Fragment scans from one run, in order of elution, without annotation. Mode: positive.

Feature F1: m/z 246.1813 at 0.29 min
idx,mass,Abund
1,70.0655,190
2,72.0811,999
3,84.0810,944
4,86.0966,565
5,100.0758,132
6,129.1023,597
7,130.0864,507
8,147.1129,772
9,229.1542,209
10,246.1807,794

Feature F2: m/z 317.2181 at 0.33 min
idx,mass,Abund
1,70.0655,326
2,72.0811,490
3,84.0810,829
4,86.0966,999
5,129.1023,709
6,130.0864,737
7,143.1181,919
8,147.1129,942
9,171.1130,167
10,317.2200,632

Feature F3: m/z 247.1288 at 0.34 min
idx,mass,Abund
1,70.0655,73
2,72.0811,311
3,84.0445,43
4,84.0810,223
5,85.0286,155
6,86.0966,999
7,129.1023,144
8,130.0864,119
9,147.1129,155
10,148.0607,52

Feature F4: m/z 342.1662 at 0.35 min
idx,mass,Abund
1,70.0655,999
2,84.0445,25
3,102.0549,27
4,110.0714,40
5,116.0707,221
6,156.0771,22
7,199.1078,468
8,227.1029,566
9,228.1063,24
10,342.1664,52

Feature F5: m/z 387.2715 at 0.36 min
idx,mass,Abund
1,70.0655,432
2,72.0811,296
3,84.0809,270
4,86.0966,555
5,129.1024,243
6,147.1130,134
7,158.0927,158
8,175.1192,850
9,185.1650,235
10,387.2718,999

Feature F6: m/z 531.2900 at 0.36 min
idx,mass,Abund
1,70.0655,382
2,84.0808,154
3,86.0966,497
4,116.0706,193
5,129.1024,169
6,143.1180,291
7,158.0927,253
8,175.1193,719
9,288.2024,247
10,531.2888,999

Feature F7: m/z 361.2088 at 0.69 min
idx,mass,Abund
1,72.0811,489
2,74.0604,403
3,84.0446,224
4,84.0810,288
5,86.0966,999
6,119.0818,254
7,129.1024,287
8,132.1019,337
9,147.1130,243
10,185.1650,327

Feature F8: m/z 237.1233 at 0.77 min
idx,mass,Abund
1,70.0655,141
2,72.0812,109
3,84.0810,124
4,86.0966,139
5,110.0715,38
6,120.0808,999
7,121.0844,45
8,129.1022,41
9,166.0864,984
10,213.9236,145

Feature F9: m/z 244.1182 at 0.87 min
idx,mass,Abund
1,70.0655,493
2,84.0447,231
3,84.0810,354
4,86.0965,979
5,102.0550,169
6,142.0502,472
7,144.0809,180
8,169.0863,469
9,198.1125,999
10,244.1176,812

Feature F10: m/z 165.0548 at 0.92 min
idx,mass,Abund
1,81.0701,22
2,109.0650,48
3,120.0810,187
4,123.0442,325
5,137.0599,999
6,138.0632,42
7,142.9670,22
8,165.0549,670

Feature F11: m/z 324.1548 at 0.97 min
idx,mass,Abund
1,60.0449,318
2,70.0656,231
3,86.0965,263
4,110.0715,301
5,113.0710,190
6,120.0809,974
7,131.0816,519
8,159.0767,512
9,166.0866,999
10,253.1189,310

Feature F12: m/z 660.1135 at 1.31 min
idx,mass,Abund
1,238.0394,89
2,256.0511,38
3,264.0182,792
4,265.0228,32
5,282.0285,999
6,283.0324,50
7,319.1935,32
8,453.0616,870
9,471.0752,37
10,551.5493,28

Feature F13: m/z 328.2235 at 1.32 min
idx,mass,Abund
1,70.0656,135
2,72.0811,92
3,84.0446,24
4,84.0810,85
5,86.0966,999
6,110.0715,76
7,130.0501,168
8,215.1394,563
9,243.1346,104
10,328.2214,140

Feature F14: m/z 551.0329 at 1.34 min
idx,mass,Abund
1,72.0811,32
2,120.0811,61
3,246.0080,34
4,251.9429,38
5,256.0497,37
6,264.0184,670
7,282.0285,999
8,283.0353,39
9,453.0615,662
10,494.0293,39

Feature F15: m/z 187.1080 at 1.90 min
idx,mass,Abund
1,60.0449,278
2,70.0654,131
3,72.0812,999
4,86.0966,96
5,87.0555,252
6,114.0914,243
7,127.0873,115
8,141.1027,61
9,142.0860,134
10,159.1131,547

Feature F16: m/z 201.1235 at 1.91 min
idx,mass,Abund
1,60.0449,280
2,72.0812,317
3,74.0605,207
4,84.0446,57
5,86.0967,999
6,87.0555,215
7,87.0998,71
8,101.0711,240
9,128.1072,244
10,173.1288,899

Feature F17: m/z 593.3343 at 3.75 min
idx,mass,Abund
1,70.0655,25
2,86.0966,51
3,271.1444,33
4,285.1599,61
5,343.1660,414
6,344.1733,999
7,345.1765,102
8,468.2497,114
9,469.2570,69
10,593.3342,233

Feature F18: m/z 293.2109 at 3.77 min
idx,mass,Abund
1,67.0546,74
2,71.0859,138
3,93.0700,93
4,95.0494,206
5,95.0856,104
6,99.0804,139
7,151.1120,999
8,177.1275,114
9,275.2007,118
10,293.2111,336

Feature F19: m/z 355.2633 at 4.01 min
idx,mass,Abund
1,81.0703,125
2,119.0860,126
3,121.1014,128
4,145.1012,156
5,147.1170,141
6,159.1170,249
7,161.1327,117
8,199.1483,140
9,213.1642,157
10,355.2639,999

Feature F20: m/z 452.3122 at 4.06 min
idx,mass,Abund
1,70.0656,66
2,72.0812,67
3,86.0964,435
4,95.0610,67
5,110.0714,606
6,120.0810,77
7,156.0771,253
8,276.7337,56
9,406.3068,88
10,452.3123,999

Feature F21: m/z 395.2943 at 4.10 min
idx,mass,Abund
1,70.0655,179
2,95.0857,164
3,129.0702,315
4,155.0858,156
5,159.1171,150
6,209.1325,268
7,211.1482,700
8,252.1878,148
9,253.1948,300
10,395.2954,999

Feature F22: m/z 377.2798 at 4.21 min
idx,mass,Abund
1,72.0811,810
2,79.0544,163
3,93.0700,184
4,107.0859,169
5,121.1012,196
6,147.0805,167
7,271.1702,178
8,342.2432,366
9,359.2696,999
10,377.2813,290

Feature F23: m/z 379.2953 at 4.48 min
idx,mass,Abund
1,67.0546,185
2,72.0811,683
3,81.0701,173
4,147.0805,143
5,175.0756,140
6,245.1900,161
7,273.1848,152
8,344.2589,527
9,361.2854,999
10,379.2957,214

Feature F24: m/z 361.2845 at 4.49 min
idx,mass,Abund
1,67.0546,244
2,72.0811,849
3,81.0701,249
4,147.0805,230
5,163.0754,162
6,175.0757,185
7,245.1904,219
8,273.1850,235
9,344.2588,695
10,361.2854,999

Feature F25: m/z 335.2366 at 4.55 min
idx,mass,Abund
1,95.0857,97
2,183.1167,90
3,209.1327,716
4,211.1485,88
5,223.1490,102
6,227.1435,424
7,235.1485,183
8,253.1591,183
9,317.2270,529
10,335.2374,999

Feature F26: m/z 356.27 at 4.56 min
idx,mass,Abund
1,81.0701,336
2,95.0856,296
3,133.1013,275
4,145.1013,313
5,147.1169,330
6,159.1170,590
7,161.1328,375
8,173.1327,289
9,337.2523,275
10,356.2671,999

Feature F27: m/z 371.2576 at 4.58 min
idx,mass,Abund
1,197.1327,150
2,199.1484,110
3,211.1483,111
4,243.1382,281
5,307.2419,197
6,317.2263,117
7,325.2528,122
8,335.2369,428
9,353.2479,999
10,371.2585,907

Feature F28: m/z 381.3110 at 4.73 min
idx,mass,Abund
1,69.0702,167
2,72.0811,543
3,151.0756,157
4,163.0753,168
5,247.2059,90
6,275.2007,161
7,292.2270,246
8,346.2741,528
9,363.3011,999
10,381.3124,285

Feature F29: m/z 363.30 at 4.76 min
idx,mass,Abund
1,69.0703,314
2,70.0654,202
3,72.0811,786
4,151.0757,88
5,163.0757,208
6,257.1906,84
7,275.1994,117
8,292.2277,223
9,346.2750,731
10,363.3005,999

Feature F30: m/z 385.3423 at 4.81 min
idx,mass,Abund
1,72.0811,636
2,81.0701,94
3,95.0857,93
4,109.1011,56
5,121.1012,61
6,350.3059,948
7,351.3076,121
8,367.3323,999
9,368.3381,107
10,385.3430,428

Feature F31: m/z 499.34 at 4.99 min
idx,mass,Abund
1,50.9434,18
2,86.0968,30
3,209.1154,36
4,225.1099,27
5,313.2149,42
6,443.1936,23
7,481.3252,31
8,499.3452,999

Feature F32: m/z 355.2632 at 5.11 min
idx,mass,Abund
1,81.0700,89
2,107.0856,87
3,145.1013,132
4,147.1170,106
5,159.1171,152
6,161.1327,105
7,199.1478,88
8,213.1639,117
9,337.2525,98
10,355.2634,999

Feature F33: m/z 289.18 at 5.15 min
idx,mass,Abund
1,81.0702,87
2,151.0755,681
3,163.0757,81
4,177.0910,277
5,189.0917,115
6,191.1069,999
7,203.1070,162
8,205.1223,107
9,271.1698,235
10,289.1798,241

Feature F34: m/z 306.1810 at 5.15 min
idx,mass,Abund
1,126.1041,140
2,150.0677,239
3,151.0755,999
4,162.0678,209
5,164.0833,62
6,178.0627,66
7,191.1069,187
8,270.1612,129
9,288.1715,140
10,306.1829,519

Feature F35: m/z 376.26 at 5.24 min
idx,mass,Abund
1,57.0704,103
2,209.1289,73
3,210.1119,12
4,218.1291,12
5,275.1757,23
6,292.2026,69
7,293.1846,74
8,302.1866,139
9,358.2480,17
10,376.2600,999

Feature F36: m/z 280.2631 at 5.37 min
idx,mass,Abund
1,55.0547,96
2,56.0500,115
3,67.0547,176
4,69.0702,145
5,81.0701,256
6,95.0856,239
7,109.1012,115
8,250.2532,81
9,262.2524,144
10,280.2634,999

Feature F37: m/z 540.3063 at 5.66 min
idx,mass,Abund
1,81.0702,32
2,86.0966,185
3,93.0701,23
4,95.0857,27
5,104.1071,999
6,146.9820,246
7,335.2568,53
8,481.2331,387
9,482.2375,24
10,540.3068,69

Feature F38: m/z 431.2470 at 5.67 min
idx,mass,Abund
1,174.9904,59
2,176.9851,80
3,271.1807,137
4,374.1690,46
5,375.1639,200
6,395.2271,75
7,412.2017,59
8,413.2370,999
9,414.2410,77
10,431.2464,892

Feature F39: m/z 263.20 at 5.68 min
idx,mass,Abund
1,79.0545,283
2,81.0702,337
3,93.0700,539
4,105.0700,391
5,107.0856,342
6,119.0856,408
7,121.1012,316
8,133.1014,502
9,147.1171,353
10,263.2007,999

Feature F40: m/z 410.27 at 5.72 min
idx,mass,Abund
1,84.0810,468
2,129.1022,220
3,130.0863,178
4,147.1130,84
5,155.0107,78
6,238.2533,999
7,256.2635,403
8,336.2303,74
9,392.2571,166
10,410.2663,180

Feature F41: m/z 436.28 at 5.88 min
idx,mass,Abund
1,67.0547,56
2,70.0654,100
3,81.0701,177
4,84.0810,82
5,95.0856,76
6,264.2688,999
7,282.2793,677
8,362.2451,55
9,418.2721,204
10,436.2846,233

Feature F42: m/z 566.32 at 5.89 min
idx,mass,Abund
1,79.0545,48
2,86.0966,466
3,95.0856,79
4,104.1072,407
5,146.9820,999
6,361.2755,82
7,383.2559,187
8,507.2502,500
9,508.2534,72
10,566.3260,150

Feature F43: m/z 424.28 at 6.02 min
idx,mass,Abund
1,58.0657,34
2,81.0701,30
3,84.0810,130
4,155.0101,32
5,252.2688,999
6,253.2718,38
7,270.2796,427
8,350.2473,41
9,406.2737,197
10,424.2839,165

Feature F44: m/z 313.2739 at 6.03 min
idx,mass,Abund
1,57.0340,246
2,57.0705,698
3,69.0702,189
4,71.0860,525
5,81.0701,183
6,83.0857,289
7,85.1015,387
8,95.0856,375
9,257.2482,92
10,313.2738,999

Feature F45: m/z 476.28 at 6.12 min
idx,mass,Abund
1,120.9663,170
2,176.9925,50
3,195.0029,148
4,216.8947,35
5,278.9148,36
6,313.2737,363
7,415.2230,296
8,433.2331,999
9,434.2364,55
10,476.2756,155

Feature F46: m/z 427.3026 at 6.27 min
idx,mass,Abund
1,85.0282,24
2,114.1144,19
3,115.0368,371
4,202.9296,19
5,361.3804,20
6,427.3042,999

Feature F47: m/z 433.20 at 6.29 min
idx,mass,Abund
1,106.0500,55
2,136.9314,76
3,154.9417,262
4,172.9526,999
5,190.9637,299
6,192.9577,74
7,210.9686,143
8,228.9785,66
9,415.1933,137
10,433.2025,898

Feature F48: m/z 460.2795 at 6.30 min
idx,mass,Abund
1,120.9665,56
2,145.9977,74
3,176.9926,384
4,195.0032,64
5,399.2292,78
6,417.2383,999
7,418.2413,108
8,460.2813,183

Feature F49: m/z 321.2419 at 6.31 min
idx,mass,Abund
1,81.0700,41
2,93.0703,37
3,95.0857,42
4,109.0650,31
5,123.0807,170
6,151.1124,207
7,159.1173,29
8,179.1431,371
9,265.1801,122
10,321.2424,999

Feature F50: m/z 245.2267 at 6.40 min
idx,mass,Abund
1,81.0700,191
2,95.0856,187
3,119.0856,206
4,121.1012,238
5,133.1012,306
6,147.1174,251
7,161.1326,260
8,163.1482,197
9,175.1480,205
10,245.2267,999

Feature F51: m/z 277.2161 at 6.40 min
idx,mass,Abund
1,67.0547,198
2,79.0544,221
3,81.0701,290
4,93.0700,471
5,95.0856,249
6,107.0856,428
7,121.1014,470
8,135.1170,552
9,149.1326,218
10,277.2161,999

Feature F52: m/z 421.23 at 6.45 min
idx,mass,Abund
1,98.9841,44
2,146.9821,380
3,155.0105,29
4,191.0898,19
5,203.0451,43
6,220.2705,19
7,221.0552,81
8,283.0641,20
9,321.1438,311
10,421.2335,999

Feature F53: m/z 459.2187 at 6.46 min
idx,mass,Abund
1,83.0852,36
2,136.9319,58
3,154.9413,254
4,172.9526,930
5,190.9633,318
6,210.9689,56
7,242.1151,38
8,417.2393,48
9,441.2094,341
10,459.2193,999

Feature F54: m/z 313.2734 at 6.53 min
idx,mass,Abund
1,57.0704,390
2,69.0701,79
3,71.0860,291
4,81.0700,84
5,83.0857,103
6,85.1014,175
7,95.0856,201
8,97.1013,64
9,109.1012,95
10,313.2736,999

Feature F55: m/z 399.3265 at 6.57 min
idx,mass,Abund
1,81.0700,237
2,85.0287,440
3,95.0857,388
4,107.0855,218
5,109.1013,250
6,135.1171,287
7,147.1172,280
8,161.1331,314
9,215.1804,309
10,399.3263,999

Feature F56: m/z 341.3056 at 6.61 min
idx,mass,Abund
1,57.0341,221
2,57.0704,658
3,69.0703,168
4,71.0859,555
5,81.0700,217
6,83.0858,221
7,85.1014,339
8,95.0857,322
9,109.1014,186
10,341.3056,999

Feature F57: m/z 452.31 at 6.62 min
idx,mass,Abund
1,84.0809,91
2,95.0857,22
3,98.0963,21
4,115.0367,75
5,280.3001,999
6,281.3054,118
7,298.3104,450
8,299.3130,36
9,378.2780,22
10,434.3041,174

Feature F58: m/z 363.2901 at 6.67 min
idx,mass,Abund
1,69.0703,179
2,83.0859,67
3,123.0443,999
4,137.0601,63
5,149.0598,483
6,150.0623,46
7,163.0755,667
8,301.3387,51
9,345.2777,57
10,363.2904,204

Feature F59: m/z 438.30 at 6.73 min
idx,mass,Abund
1,56.0499,34
2,69.0704,43
3,84.0813,59
4,160.1452,43
5,235.2421,42
6,266.2843,999
7,284.2952,345
8,375.3907,54
9,420.2892,103
10,438.2993,183

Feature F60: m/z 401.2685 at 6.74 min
idx,mass,Abund
1,69.0704,51
2,85.0287,278
3,95.0856,52
4,151.0756,999
5,152.0791,57
6,177.0910,215
7,189.0914,162
8,191.1070,432
9,205.1225,169
10,401.2697,72

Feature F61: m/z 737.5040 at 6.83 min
idx,mass,Abund
1,70.0656,96
2,84.0807,67
3,86.0968,135
4,110.0718,69
5,156.1351,64
6,174.1648,61
7,213.2640,59
8,490.1027,71
9,679.2745,82
10,737.5032,999

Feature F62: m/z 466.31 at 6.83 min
idx,mass,Abund
1,193.1196,38
2,194.1274,71
3,261.1824,22
4,293.3027,15
5,294.3164,70
6,312.3265,16
7,317.2451,746
8,318.2475,72
9,466.3060,999

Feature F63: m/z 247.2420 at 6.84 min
idx,mass,Abund
1,81.0701,316
2,93.0700,301
3,95.0856,348
4,107.0856,294
5,109.1013,209
6,121.1013,474
7,135.1169,448
8,149.1327,358
9,163.1484,260
10,247.2423,999

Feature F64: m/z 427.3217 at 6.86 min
idx,mass,Abund
1,81.0701,36
2,85.0286,124
3,95.0856,38
4,109.1016,74
5,121.1012,32
6,135.1171,129
7,151.0756,999
8,177.0910,78
9,191.1071,347
10,205.1225,133

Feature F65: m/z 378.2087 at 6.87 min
idx,mass,Abund
1,123.0441,378
2,130.9787,48
3,280.1125,42
4,333.1516,76
5,335.1673,484
6,337.1826,999
7,353.1761,124
8,355.1934,722
9,361.2747,247
10,378.2102,71

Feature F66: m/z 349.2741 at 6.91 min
idx,mass,Abund
1,81.0701,34
2,95.0857,51
3,109.0651,36
4,121.1020,32
5,123.0804,280
6,151.1118,45
7,179.1433,580
8,293.2108,190
9,331.2622,35
10,349.2739,999

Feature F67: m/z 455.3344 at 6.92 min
idx,mass,Abund
1,115.0367,380
2,363.2871,24
3,455.3348,999

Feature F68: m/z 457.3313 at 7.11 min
idx,mass,Abund
1,62.0226,51
2,98.9108,52
3,110.9669,47
4,115.0372,53
5,121.0303,50
6,169.0265,88
7,272.2640,58
8,321.2764,412
9,322.2812,93
10,457.3280,999

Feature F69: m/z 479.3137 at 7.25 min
idx,mass,Abund
1,84.0810,53
2,86.0965,55
3,104.1070,182
4,308.3304,98
5,326.3418,54
6,395.2574,55
7,479.3145,999

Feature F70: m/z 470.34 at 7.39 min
idx,mass,Abund
1,135.1744,44
2,189.8403,39
3,255.1674,42
4,321.2767,582
5,470.3362,999

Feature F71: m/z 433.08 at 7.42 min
idx,mass,Abund
1,69.0702,49
2,81.0701,62
3,113.0000,662
4,151.0754,573
5,152.0788,274
6,165.0913,276
7,166.0945,84
8,169.0262,999
9,220.8952,51
10,433.0763,54

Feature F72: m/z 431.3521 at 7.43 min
idx,mass,Abund
1,57.0704,27
2,69.0702,31
3,83.0858,24
4,95.0855,24
5,97.1012,32
6,151.0755,999
7,152.0795,51
8,165.0912,408
9,169.0262,56
10,191.0080,23

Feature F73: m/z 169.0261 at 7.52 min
idx,mass,Abund
1,57.0340,59
2,104.9517,41
3,112.9999,999
4,117.9596,320
5,118.9675,115
6,119.9574,104
7,135.9701,126
8,169.0261,215

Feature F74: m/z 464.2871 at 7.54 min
idx,mass,Abund
1,70.0583,100
2,84.0809,79
3,150.9288,66
4,192.1271,73
5,278.2394,73
6,292.3000,359
7,315.2299,440
8,441.1438,68
9,464.2883,999

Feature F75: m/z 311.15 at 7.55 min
idx,mass,Abund
1,131.0003,274
2,143.0002,176
3,157.0158,178
4,170.9955,132
5,174.9903,451
6,181.0525,130
7,185.0107,353
8,189.0057,999
9,199.0263,234
10,203.0211,414

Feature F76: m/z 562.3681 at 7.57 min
idx,mass,Abund
1,55.9350,437
2,90.9478,298
3,151.9769,279
4,238.0664,260
5,252.0816,225
6,255.0667,227
7,256.0760,130
8,269.0846,313
9,306.1267,209
10,308.1431,999

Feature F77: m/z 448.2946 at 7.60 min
idx,mass,Abund
1,98.9844,28
2,155.0104,153
3,172.0498,28
4,183.0418,160
5,186.9680,107
6,204.9800,36
7,299.2341,497
8,300.2390,33
9,363.2304,27
10,448.2953,999

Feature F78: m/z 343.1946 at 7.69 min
idx,mass,Abund
1,56.9653,76
2,71.9522,7
3,123.0115,6
4,146.9965,7
5,171.0321,7
6,183.0326,10
7,211.0641,22
8,223.0640,8
9,250.0865,8
10,343.1945,999

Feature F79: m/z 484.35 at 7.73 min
idx,mass,Abund
1,59.0438,27
2,65.9752,26
3,83.0696,31
4,115.0365,40
5,199.0987,30
6,321.2770,526
7,349.2111,67
8,484.3515,999

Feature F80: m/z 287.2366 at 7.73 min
idx,mass,Abund
1,105.0700,239
2,117.0699,131
3,131.0855,262
4,133.1011,119
5,145.1012,137
6,157.1012,119
7,171.1167,122
8,185.1326,126
9,269.2264,540
10,287.2369,999

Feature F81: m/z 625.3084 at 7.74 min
idx,mass,Abund
1,52.8949,26
2,59.0496,29
3,124.9375,64
4,269.0161,999
5,331.1734,125
6,347.1660,61
7,379.1561,57
8,463.2198,677
9,464.2244,54
10,625.3112,165

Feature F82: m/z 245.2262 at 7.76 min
idx,mass,Abund
1,81.0701,184
2,93.0700,120
3,95.0856,179
4,119.0856,170
5,121.1013,145
6,133.1012,224
7,147.1169,210
8,161.1326,233
9,175.1483,152
10,245.2266,999

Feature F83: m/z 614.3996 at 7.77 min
idx,mass,Abund
1,55.9349,107
2,72.9376,74
3,90.9477,120
4,275.0737,131
5,277.0884,188
6,278.0972,131
7,295.0995,95
8,332.1439,157
9,334.1591,999
10,335.1645,152

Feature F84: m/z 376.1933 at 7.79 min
idx,mass,Abund
1,123.0443,55
2,255.0688,51
3,330.1653,21
4,331.1342,88
5,333.1513,213
6,334.1598,134
7,335.1670,999
8,336.1702,87
9,351.1620,42
10,353.1762,25

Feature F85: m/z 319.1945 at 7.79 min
idx,mass,Abund
1,53.9489,17
2,56.9652,153
3,319.1947,999

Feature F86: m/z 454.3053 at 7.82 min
idx,mass,Abund
1,62.9822,118
2,124.9372,60
3,156.9635,131
4,158.0346,101
5,165.0911,53
6,319.2619,191
7,421.2094,150
8,422.2121,64
9,423.2238,31
10,454.3048,999

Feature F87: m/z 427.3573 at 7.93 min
idx,mass,Abund
1,69.0703,240
2,83.0859,123
3,97.1014,88
4,163.1123,76
5,165.0914,999
6,177.0911,63
7,191.1073,70
8,203.1072,69
9,205.1227,121
10,427.3596,74

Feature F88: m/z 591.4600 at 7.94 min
idx,mass,Abund
1,155.0915,28
2,156.8800,27
3,224.2315,28
4,293.2086,164
5,309.1933,29
6,321.2411,150
7,349.7586,29
8,377.7920,29
9,498.3537,28
10,591.4615,999

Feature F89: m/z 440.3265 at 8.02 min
idx,mass,Abund
1,110.1047,28
2,112.9148,29
3,125.9535,31
4,132.9216,27
5,153.0948,30
6,158.0340,202
7,220.2458,30
8,305.2824,137
9,341.7332,34
10,440.3267,999

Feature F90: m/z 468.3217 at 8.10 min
idx,mass,Abund
1,53.9394,17
2,92.0998,21
3,113.1206,21
4,172.0495,35
5,319.2606,164
6,468.3217,999

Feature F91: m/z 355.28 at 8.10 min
idx,mass,Abund
1,95.0162,118
2,126.0460,67
3,131.0886,83
4,173.0112,70
5,174.9903,137
6,176.9855,75
7,189.0066,93
8,195.8645,69
9,256.2628,69
10,355.2830,999

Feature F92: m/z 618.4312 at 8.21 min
idx,mass,Abund
1,55.9349,299
2,72.9376,260
3,90.9479,358
4,151.9769,270
5,252.0802,293
6,256.0760,400
7,269.0829,277
8,270.0916,304
9,334.1605,260
10,336.1738,999

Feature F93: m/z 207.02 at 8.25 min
idx,mass,Abund
1,113.9637,48
2,115.9642,999
3,116.9719,55
4,133.9748,411
5,156.9911,46
6,165.9915,46
7,184.0020,127

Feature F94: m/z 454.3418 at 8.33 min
idx,mass,Abund
1,59.9089,6
2,64.9777,7
3,70.0548,6
4,172.0496,153
5,174.0649,7
6,195.9656,9
7,213.0890,31
8,305.2817,97
9,352.7630,7
10,454.3423,999

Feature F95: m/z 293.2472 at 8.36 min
idx,mass,Abund
1,67.0547,707
2,69.0701,94
3,81.0700,999
4,95.0856,981
5,107.0849,90
6,109.1015,786
7,121.1008,101
8,123.1171,593
9,133.1018,88
10,293.2477,508

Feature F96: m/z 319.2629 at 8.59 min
idx,mass,Abund
1,81.0702,296
2,93.0700,410
3,95.0857,359
4,107.0855,274
5,119.0857,296
6,121.1011,511
7,133.1014,280
8,175.1484,227
9,287.2377,337
10,319.2637,999

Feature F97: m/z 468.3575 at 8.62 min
idx,mass,Abund
1,55.0161,12
2,55.0187,11
3,97.0888,12
4,186.0651,104
5,195.2320,16
6,269.7061,15
7,285.9052,12
8,305.2816,69
9,455.5575,14
10,468.3583,999

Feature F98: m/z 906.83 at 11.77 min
idx,mass,Abund
1,90.9767,351
2,158.9644,458
3,226.9519,999
4,362.9261,129
5,430.9173,84

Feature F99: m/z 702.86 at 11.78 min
idx,mass,Abund
1,90.9768,542
2,158.9644,598
3,226.9520,999
4,294.9390,44
5,362.9269,162
6,430.9150,23

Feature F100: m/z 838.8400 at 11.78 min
idx,mass,Abund
1,90.9768,407
2,158.9644,513
3,226.9520,999
4,294.9390,38
5,362.9271,179
6,430.9146,112

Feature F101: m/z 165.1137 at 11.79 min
idx,mass,Abund
1,83.0606,563
2,107.0605,639
3,123.0918,80
4,124.0871,656
5,125.0714,79
6,125.0824,277
7,147.0921,57
8,148.0871,999
9,149.0826,53
10,165.1138,954

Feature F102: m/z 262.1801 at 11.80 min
idx,mass,Abund
1,57.0704,94
2,58.0657,280
3,138.1029,14
4,149.0599,14
5,179.1068,15
6,189.0918,59
7,206.1180,32
8,217.1591,13
9,245.1531,35
10,262.1805,999

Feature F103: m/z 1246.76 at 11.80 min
idx,mass,Abund
1,90.9768,267
2,158.9644,355
3,226.9519,999
4,362.9277,168
5,430.9131,103
6,498.9064,43

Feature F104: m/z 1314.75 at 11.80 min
idx,mass,Abund
1,90.9768,289
2,158.9645,296
3,226.9519,999
4,362.9302,130
5,430.9119,59
6,498.9011,39
7,566.8918,25
8,719.1570,24
9,1100.8431,24
10,1260.5378,22

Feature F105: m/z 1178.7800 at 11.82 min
idx,mass,Abund
1,90.9768,332
2,158.9643,307
3,226.9518,999
4,241.9855,38
5,285.3502,35
6,362.9265,64
7,412.9526,37
8,430.9164,70
9,442.9518,39
10,485.6996,40

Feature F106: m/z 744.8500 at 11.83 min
idx,mass,Abund
1,64.9778,578
2,90.9767,49
3,150.0558,37
4,183.1470,38
5,200.9525,999
6,226.9529,59
7,306.8082,38
8,336.9271,263
9,404.9193,52
10,408.8936,41

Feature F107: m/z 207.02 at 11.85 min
idx,mass,Abund
1,115.9642,999
2,116.9723,64
3,133.9748,460
4,156.9909,48
5,165.9912,56
6,184.0018,128

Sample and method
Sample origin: Mus musculus
Mass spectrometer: Q Exactive
Study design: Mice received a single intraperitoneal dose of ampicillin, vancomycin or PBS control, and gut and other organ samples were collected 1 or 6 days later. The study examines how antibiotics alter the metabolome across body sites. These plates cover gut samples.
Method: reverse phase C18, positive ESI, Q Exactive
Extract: methanol-water (1:1)
Material: caecum
Data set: ABX 3D Mouse Plates 1-16
